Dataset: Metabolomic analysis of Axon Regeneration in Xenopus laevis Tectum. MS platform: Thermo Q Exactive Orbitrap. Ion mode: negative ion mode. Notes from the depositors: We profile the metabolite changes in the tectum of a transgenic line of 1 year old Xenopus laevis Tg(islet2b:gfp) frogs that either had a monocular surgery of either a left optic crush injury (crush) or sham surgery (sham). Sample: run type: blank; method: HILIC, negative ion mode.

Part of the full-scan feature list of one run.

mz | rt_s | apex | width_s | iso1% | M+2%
155.8648 | 881 | 8.0e3 | 15 | - | -
117.9999 | 881 | 6.7e3 | 10 | - | -
96.9864 | 881 | 5.8e3 | 14 | - | -
150.8858 | 881 | 5.8e3 | 8 | - | -
240.0047 | 881 | 5.5e3 | 13 | - | -
262.9764 | 881 | 5.4e3 | 10 | - | -
278.0733 | 881 | 5.3e3 | 15 | - | -
88.0028 | 881 | 5.0e3 | 12 | - | -
197.0380 | 881 | 4.8e3 | 15 | - | -
118.9297 | 881 | 4.8e3 | 12 | - | -
96.9209 | 881 | 4.3e3 | 10 | - | -
206.0125 | 881 | 4.3e3 | 12 | - | -
70.9448 | 881 | 4.1e3 | 10 | - | -
325.1846 | 881 | 3.9e3 | 9 | - | -
213.9701 | 881 | 3.8e3 | 12 | - | -
130.9556 | 881 | 3.6e3 | 12 | - | -
137.8909 | 881 | 3.6e3 | 18 | - | -
238.9316 | 881 | 3.5e3 | 13 | - | -
311.1690 | 881 | 3.3e3 | 24 | - | -
72.9418 | 881 | 3.1e3 | 13 | - | -
231.0709 | 881 | 3.0e3 | 22 | - | -
144.0343 | 881 | 2.8e3 | 10 | - | -
164.8992 | 881 | 2.5e3 | 17 | - | -
96.9589 | 881 | 2.5e3 | 8 | - | -
265.1481 | 881 | 2.0e3 | 8 | - | -
192.0195 | 881 | 1.9e3 | 13 | - | -
146.0314 | 881 | 1.8e3 | 15 | - | -
284.0811 | 881 | 1.8e3 | 25 | - | -
298.9433 | 881 | 1.8e3 | 10 | - | -
105.9593 | 881 | 1.8e3 | 21 | - | -
339.2002 | 881 | 1.7e3 | 22 | - | -
201.0321 | 881 | 1.6e3 | 27 | - | -
194.0166 | 881 | 1.3e3 | 10 | - | -
119.9970 | 881 | 1.3e3 | 21 | - | -
228.9627 | 881 | 9.8e2 | 21 | - | -
74.9389 | 881 | 7.1e2 | 17 | - | -
132.8992 | 883 | 3.8e3 | 8 | - | -
362.9700 | 884 | 6.1e2 | 10 | - | -
181.8888 | 886 | 9.6e2 | 25 | - | -
210.9313 | 886 | 8.5e2 | 22 | - | -
172.8705 | 886 | 4.6e2 | 6 | - | -
91.8760 | 889 | 7.7e2 | 12 | - | -
170.9435 | 893 | 5.1e3 | 24 | - | -
316.9481 | 893 | 4.5e3 | 9 | - | -
92.0058 | 894 | 1.9e4 | 7 | - | -
190.8940 | 894 | 1.6e4 | 17 | - | -
123.9010 | 894 | 1.4e4 | 8 | - | -
127.0003 | 894 | 1.1e4 | 9 | - | -
119.0339 | 894 | 1.0e4 | 8 | - | -
132.8992 | 894 | 5.4e3 | 7 | - | -
162.9021 | 894 | 3.7e3 | 24 | - | -
282.0674 | 894 | 3.4e3 | 8 | - | -
145.9227 | 894 | 3.3e3 | 12 | - | -
117.9276 | 894 | 2.6e3 | 13 | - | -
173.8283 | 894 | 2.4e3 | 13 | - | -
110.8979 | 894 | 1.8e3 | 8 | - | -
238.0931 | 894 | 1.7e3 | 9 | - | -
170.9089 | 894 | 1.1e3 | 18 | - | -
102.9557 | 896 | 1.1e4 | 7 | - | -
135.8938 | 896 | 1.0e4 | 10 | - | -
166.9148 | 896 | 1.0e4 | 10 | - | -
135.9700 | 896 | 1.0e4 | 10 | - | -
115.9196 | 896 | 1.0e4 | 8 | - | -
93.0067 | 896 | 8.9e3 | 7 | - | -
168.9119 | 896 | 6.8e3 | 8 | - | -
91.0040 | 896 | 5.6e3 | 7 | - | -
211.9731 | 896 | 4.9e3 | 8 | - | -
158.9383 | 896 | 4.5e3 | 8 | - | -
171.8598 | 896 | 4.3e3 | 7 | - | -
307.9904 | 896 | 4.3e3 | 8 | - | -
169.8628 | 896 | 4.2e3 | 10 | - | -
132.9224 | 896 | 3.0e3 | 8 | - | -
242.0018 | 896 | 3.0e3 | 24 | - | -
163.9879 | 896 | 2.7e3 | 8 | - | -
209.0614 | 896 | 2.7e3 | 10 | - | -
72.9418 | 896 | 2.7e3 | 8 | - | -
165.9849 | 896 | 2.3e3 | 7 | - | -
134.8963 | 896 | 2.0e3 | 8 | - | -
94.9893 | 898 | 6.6e3 | 9 | - | -
